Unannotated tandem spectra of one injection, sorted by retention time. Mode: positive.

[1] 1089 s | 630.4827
strong (>30%): 415.2572 595.4424 596.4438 630.4798
medium (5-30%): 105.0304 130.0637 133.0826 153.1017 265.1619 283.1508 289.2070 291.2172 292.2217 294.1052 314.2029 319.2328 328.1914 330.1193 337.2126 342.0800 371.2154 380.3009 389.1350 393.2149 412.0926 416.2650 429.0847 525.2712 595.2316 597.4680 613.2792 613.4612 614.4368 615.3325 627.2888 628.3195

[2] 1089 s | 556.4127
strong (>30%): 371.2278 388.1547 520.3470 554.2857
medium (5-30%): 107.0958 110.0566 113.0889 115.0805 119.0790 140.1087 143.0779 174.0860 260.1047 287.1053 291.2158 292.1069 303.1562 322.1161 327.2028 349.1160 394.1120 421.2150 453.1968 471.2058 477.2518 496.2564 502.3375 508.2848 518.2524 521.3408 526.2734 537.2723 538.3535 541.4244 542.2563 545.1520

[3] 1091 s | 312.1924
strong (>30%): 312.1947
medium (5-30%): 103.0487 104.0482 105.0633 116.0533 132.0800 135.0677 146.0572 161.0791 188.0655 259.1849 277.2068 281.1203
weak (<5%): 99.0330 102.0610 110.0656 115.0475 117.0497 120.0449 130.0910 149.0568 155.0585 160.0607 200.1588 245.0974 268.2585 271.0897 276.2200 278.2204 292.2514 293.1596 296.0686 296.1830 296.2927 297.0898 310.1796

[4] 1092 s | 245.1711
strong (>30%): 120.0433 245.1685
medium (5-30%): 92.0410 104.0458 118.0574 119.0387 121.0473 130.0592 131.0561 137.0451 145.0355 146.0642 160.0724 161.0685 173.0979
weak (<5%): 91.0385 93.0561 103.0626 105.0532 108.0379 114.0854 115.0324 116.0456 123.0319 123.1125 132.0777 133.0511 143.0542 144.0455 177.0679

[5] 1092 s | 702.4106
strong (>30%): 430.2923 702.4020
medium (5-30%): 95.0874 271.1030 271.1748 272.2968 279.0850 302.0915 316.3035 317.1196 335.1738 341.0905 348.2289 351.2245 354.2836 357.1179 359.2461 361.1639 365.1300 370.0501 375.0838 393.1563 423.1513 424.1212 428.1472 431.2960 503.3253 504.1657 564.2250 567.1650 604.4343 618.2544 683.3718 699.2032 699.9111 700.3522

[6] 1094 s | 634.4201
strong (>30%): 227.1187 354.2771 372.2923 408.3101 631.4637
medium (5-30%): 133.1254 146.0588 228.1211 272.2968 323.1434 323.2583 325.0952 337.2488 350.1775 355.2858 373.2843 409.3076 413.2033 416.2456 455.1066 472.3350 502.3281 503.2204 523.4830 530.0869 538.1566 539.6263 564.3555 589.4064 596.4654 615.4366 618.3019 620.1370 632.2129 632.4639 634.4129

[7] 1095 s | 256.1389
strong (>30%): 91.0506 93.0550 103.0513 104.0502 115.0538 122.0601
medium (5-30%): 94.0483 96.0874 105.0639 105.9849 107.9476 107.9949 108.0696 110.0736 113.9999 117.0473 118.0594 120.0679 121.0635 128.9240 133.0501 136.0136 143.0740 150.0522 166.0807 225.9988
weak (<5%): 52.0457 92.0957 98.9455

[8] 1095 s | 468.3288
strong (>30%): 355.2632 356.2685 373.2709 430.3214
medium (5-30%): 90.0714 105.0675 107.0858 109.1050 119.0852 120.0347 123.1068 127.0932 132.0834 259.2010 278.0747 291.1938 295.1545 316.0834 320.3487 330.0518 337.2310 338.1046 338.2166 340.2778 341.2408 344.2448 351.1352 352.0697 374.2844 414.3408 429.3126 431.1968 438.2173 448.3006 451.1992 466.2598

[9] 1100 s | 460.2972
strong (>30%): 90.0233 105.0321 273.1686 274.1222 285.1344 289.0947 306.1833 327.1669 382.1081 441.1701 441.3276 443.2125 458.1518 458.2721
medium (5-30%): 105.0825 256.1017 257.1002 259.1368 272.1057 272.1731 275.1683 278.1107 282.1514 303.1125 305.0774 313.1110 316.2967 330.9777 332.2105 369.1063 370.1656 375.3788 404.2753 411.2098 417.1489 446.1935

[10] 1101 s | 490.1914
strong (>30%): 96.0830 275.0942 281.0840 311.1190 357.3041 397.2190 472.1683 473.2742 487.3551
medium (5-30%): 105.0648 110.0527 145.0807 252.9703 255.1466 266.1087 285.1456 297.1526 305.1194 320.0876 337.2391 350.1803 351.2293 355.0513 356.1163 360.1426 371.1059 377.1145 381.1742 386.0976 409.2122 429.1491 443.2334 448.1074 453.4532 474.2555 488.2948

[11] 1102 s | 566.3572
strong (>30%): 566.3568
medium (5-30%): 456.2933 548.3481 549.3487
weak (<5%): 105.0660 107.0831 109.0552 119.0788 120.0432 121.0590 131.1063 173.1351 266.1909 270.0485 275.1279 279.1911 281.1757 294.2346 309.9840 337.2718 351.1069 355.2470 356.0902 371.1008 412.1128 438.2706 439.3282 455.2850 458.1247 474.2876 492.1493 513.2969 514.3187 531.3361 550.3492 564.2937

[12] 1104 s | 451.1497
strong (>30%): 108.0453 414.2911 415.3154 449.2415 451.1524
medium (5-30%): 101.9593 106.0613 107.1076 109.0906 127.0737 133.1174 134.0557 138.0824 259.0412 282.0387 282.8539 291.1932 301.0618 309.1138 316.0721 317.2170 334.1721 349.1092 351.1099 359.1931 370.2360 379.3018 383.2226 386.2324 389.1292 390.1830 401.2364 416.3269 431.2526 432.1898 449.3693

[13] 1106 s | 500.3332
strong (>30%): 110.0586 283.1804 500.3300
medium (5-30%): 111.0645 112.0315 133.0370 144.0460 145.1029 148.0723 275.1833 279.1347 284.1717 294.0889 295.1320 299.1837 310.1567 343.1223 362.1109 367.2876 374.1113 380.1284 387.2365 399.3120 408.1748 427.3171 428.3196 447.2099 459.1456 463.3595 470.2499 477.8005 482.1045 482.3255 498.1938 498.3243 498.4683

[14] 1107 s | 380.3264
strong (>30%): 380.3297
medium (5-30%): 98.0933
weak (<5%): 99.0975 105.0701 109.1012 126.1288 364.3014 365.3048

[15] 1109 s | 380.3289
strong (>30%): 380.3308
medium (5-30%): 98.0927
weak (<5%): 99.0967 105.0713 109.0974 364.2981 365.3055 378.3141

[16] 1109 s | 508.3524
strong (>30%): 508.3505
medium (5-30%): 455.3079 473.3244 490.3483 491.3272
weak (<5%): 95.0761 107.0849 109.0940 119.0862 121.0985 131.0904 133.0969 148.1194 156.0986 263.1230 280.1820 284.2122 286.1594 292.0692 295.1689 300.1762 308.0828 342.1427 345.1671 369.1577 371.1390 376.0625 438.2593 439.2727 471.3306 475.3355 489.3105 489.5131 491.1819 492.3202 506.2654

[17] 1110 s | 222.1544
strong (>30%): 91.0475 107.0528 109.1042
medium (5-30%): 94.0634 103.0443 104.0558 106.9144 108.0631 109.9353 119.0389 120.0757 129.0635 136.1099 143.8724 147.0901 149.0218 149.1343 178.0734 193.1092
weak (<5%): 92.9801 105.0748 123.9806

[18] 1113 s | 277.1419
strong (>30%): 107.0475
medium (5-30%): 91.0483 95.0110 95.0843 102.0432 108.0453 119.0805 121.0262 130.0869 139.1505 149.0464 166.0798 260.1662
weak (<5%): 105.0683 135.9842 259.3280 260.0612 266.0249

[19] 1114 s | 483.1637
strong (>30%): 465.1561 483.1659
medium (5-30%): 283.1777 343.1702 363.1133 379.1128 393.1236 394.1281 407.1033 422.1391 426.1301 437.1302 438.1244 454.1228 466.1514 467.1807
weak (<5%): 119.1006 322.1376 334.2328 366.1144 380.1273 382.1542 390.1064 395.1543 405.1345 421.1446 423.1284 424.1383 435.1304 439.1388 453.2435 455.1220 464.1999 468.1848 476.6745 481.2910

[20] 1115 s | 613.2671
strong (>30%): 613.2651
medium (5-30%): 393.1132 611.3409
weak (<5%): 122.0870 142.1414 154.0783 166.0423 285.0917 306.1507 306.2410 325.1553 343.1750 344.1676 350.0913 360.0669 361.0866 362.0826 363.0608 367.2382 378.0934 379.0688 381.1935 382.3024 388.1611 394.1176 469.1892 470.2438 502.1999 511.1976 561.2851 579.3409 580.4053 581.3902 598.2405 598.5253 599.4529

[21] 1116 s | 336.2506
strong (>30%): 336.2506
medium (5-30%): 96.0407
weak (<5%): 93.0665 97.0408 99.0387 105.0610 107.0798 109.0528 121.0180 122.0700 126.0920 131.0985 133.0943 135.0738 140.0369 143.0748 145.1189 168.0570 176.0540 194.0431 275.2277 287.1317 290.1273 299.1935 301.2147 302.2137 317.0916 317.1761 317.2915 318.2423 319.1980 320.1586 321.1809 322.1589 334.1963 334.3216

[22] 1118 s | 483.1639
strong (>30%): 443.2788 465.1566 483.1658
medium (5-30%): 109.0969 277.2133 294.2386 407.1140 422.1389 423.1366 437.1232 444.2733 454.1275 466.1573
weak (<5%): 95.0769 107.0805 110.1045 279.0731 279.2269 295.2412 343.1726 349.1063 363.1229 365.0997 366.1114 377.1295 380.1360 385.2748 390.0921 393.1309 405.1363 406.1346 426.1251 428.3494 438.1076 461.2815 467.1716

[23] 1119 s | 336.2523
strong (>30%): 336.2523
medium (5-30%): 96.0412 299.2023
weak (<5%): 91.0505 93.0643 97.0406 100.0779 105.0648 106.0689 107.0847 121.0636 122.0621 126.0397 131.0827 132.1002 133.0943 157.0941 168.0664 187.0760 263.2009 267.1971 275.2604 277.1534 283.1638 290.1502 291.1669 294.1836 300.2006 302.1861 304.2440 305.0770 318.2018 319.2391 320.2692 321.1259 334.2359

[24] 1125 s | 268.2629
strong (>30%): 268.2631
medium (5-30%): 91.0470 92.0523 106.0398 111.0926 118.0519 128.0541 132.0406 133.0981 154.0602 266.1500
weak (<5%): 264.7737

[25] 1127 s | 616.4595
strong (>30%): 117.0916 291.2062 599.4271 600.4361 616.4540
medium (5-30%): 109.1000 111.1427 162.0706 261.1592 268.2629 280.0400 292.2229 314.2069 323.1210 324.1643 327.1952 349.2628 351.2413 367.2516 371.3258 399.1665 407.2943 415.2648 425.3062 426.1388 454.2612 462.1553 473.1030 504.2135 523.3757 530.3491 550.5449 553.7111 582.2440 614.2888 614.4257

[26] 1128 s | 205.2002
strong (>30%): 91.0508 93.0651 95.0793 109.1002
medium (5-30%): 92.0493 97.9925 105.0777 106.0810 107.0912 121.0426 121.0997 122.0868 123.1107 135.1107

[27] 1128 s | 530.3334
strong (>30%): 530.3299
medium (5-30%): 130.0410 288.1435 297.0825 301.0883 310.1948 339.2780 351.1392 357.1818 363.2262 374.3106 397.1558 479.2549 493.2747 494.2682 497.3892 513.3721 514.2912 527.3400 528.2181 528.3389
weak (<5%): 95.0417 270.0450 287.2201 292.2175 305.2178 321.0622 327.1630 382.2303 414.1704 418.1761 433.1333 457.3028 496.2948 511.3147 516.3040

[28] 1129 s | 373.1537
strong (>30%): 268.2619 373.1553
medium (5-30%): 94.0610 96.0774 269.2664 278.0784
weak (<5%): 105.0327 128.0609 262.0973 270.0754 355.2595 371.2562

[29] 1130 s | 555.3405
strong (>30%): 555.3432
medium (5-30%): 91.0508 107.0851 133.1015 275.1692 277.1970 366.2840 372.2914 408.2961 421.2851 443.2785 520.3055 537.3492 538.3287 553.4402
weak (<5%): 106.0846 123.1094 188.0649 261.1589 263.1886 284.0901 292.2217 351.2234 367.2572 368.2500 417.2532 424.2036 425.3359 438.1723 470.7203 484.3110 494.1127 522.2808 535.1638 553.2262 553.2949

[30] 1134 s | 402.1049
strong (>30%): 270.0808 309.0892 338.0979 367.2714 384.1005 385.1042 386.2550 400.1361
medium (5-30%): 103.0414 114.0412 116.0440 119.0790 121.0658 259.1673 261.1269 281.0841 281.1950 282.1089 294.1119 303.0745 308.3215 310.0882 310.1963 314.1080 319.1698 320.1989 331.2396 339.0998 341.1206 351.2281 352.1196 353.3043 362.2207 383.3111 386.0906 400.2936

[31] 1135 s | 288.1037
strong (>30%): 126.0334 288.1064
medium (5-30%): 45.0243 97.0039 99.0209 107.1075 115.0449 117.0646 154.0755 159.1043 253.0487 268.2524 273.1999 286.2636
weak (<5%): 95.0831 97.0809 99.8868 100.0218 103.0557 105.0357 112.0161 114.1051 120.0421 127.0295 128.9272 133.0940 158.1344 205.1590 270.2966 272.1040 284.8222

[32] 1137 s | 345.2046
strong (>30%): 343.1639
medium (5-30%): 107.0750 255.2289 285.1927 287.1912 327.1877 333.1001
weak (<5%): 97.0561 98.9850 105.0621 108.0673 116.0550 126.0294 128.0566 132.0739 136.0361 203.0661 255.1028 256.9400 257.0805 258.0745 259.1060 270.1962 280.2392 282.3399 283.2778 298.1402 301.1883 308.1677 311.2217 313.1478 314.1586 315.0668 316.0643 326.3068 328.2082

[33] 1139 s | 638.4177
strong (>30%): 110.0588 129.0805 247.1193 248.1127 273.1138 278.0976 312.1217 321.1311 331.2658 336.0768 337.2555 344.1737 345.1220 348.2137 353.1528 357.3189 367.1862 373.3015 374.2832 375.1997 390.2941 402.0874 411.4214 433.2950 504.0996 504.2371 517.1234 554.3467 577.3223 622.2183 636.2922 636.4749
medium (5-30%): 316.2185 377.2356 470.1352 470.3303

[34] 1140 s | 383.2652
strong (>30%): 383.2661
medium (5-30%): 111.0673 121.0689 270.0443 277.2412 291.1809 295.1758 311.2275 323.1906 349.1997 350.2203 367.2042 381.1883 381.3345
weak (<5%): 106.0489 107.0581 112.0416 126.0521 130.0456 130.1214 263.1462 265.1263 268.1247 271.1101 274.0720 280.1250 282.1786 304.0765 305.0502 321.2541 335.1539 336.0598 347.2119 364.2282 365.2314 366.2016

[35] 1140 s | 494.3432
strong (>30%): 335.2365 353.2428 371.2458 423.2796 459.3003
medium (5-30%): 95.0809 97.0134 98.9867 103.0450 119.0789 120.0889 121.0986 297.2321 313.2657 317.2325 318.2311 333.1926 336.2204 339.2871 354.2671 355.2473 356.2927 372.2609 373.2647 406.1609 407.2879 420.1411 427.2112 441.2969 442.3085 444.2959 448.1783 460.3186 461.1648 461.2952 477.2670

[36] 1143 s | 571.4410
strong (>30%): 571.4409
medium (5-30%): 100.0728 105.0670 118.0833 154.0874 270.0368 283.0709 321.1230 378.0807 393.3365 400.1571 553.2780 569.3360
weak (<5%): 104.0453 108.0797 112.0677 114.1183 117.0856 287.1242 290.1996 291.2213 292.1398 302.0915 318.1371 333.2183 353.1295 395.2088 401.1275 409.3004 432.1134 502.2818 514.1735 530.3228 538.2729 552.3448 569.6483

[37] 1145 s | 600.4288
strong (>30%): 105.0685 600.4306
medium (5-30%): 92.0509 115.0747 119.0769 121.0706 130.0424 133.0882 134.0998 157.1119 186.8441 265.2257 268.2271 271.9374 279.0668 290.0564 293.1836 311.0926 311.2091 330.2253 331.2210 336.0388 357.3475 364.0609 371.2294 372.3471 374.2389 382.2348 419.1078 477.2190 497.1414 503.3098 565.4346 570.1738 585.4039 597.1483

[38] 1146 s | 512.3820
strong (>30%): 339.2868
medium (5-30%): 97.0361 98.9790 101.0890 105.0645 113.0195 115.0687 119.0296 130.0355 132.0913 157.1225 265.2975 273.1220 280.9966 285.2467 305.0942 310.0957 312.0874 330.2068 339.1238 340.2888 341.2881 347.2295 354.1785 394.4230 420.1626 422.2976 458.3293 476.2578 479.2817 486.2401 492.2981 493.2363 496.2183 510.1499 510.3208

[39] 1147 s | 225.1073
strong (>30%): 115.0539
medium (5-30%): 103.0597 116.0541 140.0436 169.0804 205.0784 206.0851
weak (<5%): 93.0716 101.9441 104.0431 111.0778 117.0526 118.0609 128.0426 130.0324 132.0601 137.0211 141.0487 142.0575 160.0867 182.0781 183.0980 207.0785 208.0854 211.0661

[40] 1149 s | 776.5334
strong (>30%): 776.5381
medium (5-30%): 111.0903 120.8608 130.0377 273.1180 289.2007 294.0634 306.2043 310.1916 326.1484 336.1513 344.9104 356.3049 380.2305 382.0836 387.1302 389.3685 400.1265 410.1751 411.2975 424.2179 429.2708 441.2749 451.1516 466.1940 467.1881 472.1490 503.3195 506.3546 510.2526 511.2888 558.1711 596.3790 616.3007 644.2437 644.8386

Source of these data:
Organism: Bacteria (unidentified marine isolate)
Mass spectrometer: micrOTOF-Q II
Study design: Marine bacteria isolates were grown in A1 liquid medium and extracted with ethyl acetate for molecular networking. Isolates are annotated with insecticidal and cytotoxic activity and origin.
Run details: method: C18 reverse phase, ESI positive, micrOTOF-Q II; extract: ethyl acetate; material: bacterial culture extract; medium: A1 liquid medium; insecticidal activity class: C
Dataset: Dataset Creation from GNPS Molcular Networking
Keywords: Marine, Bacteria
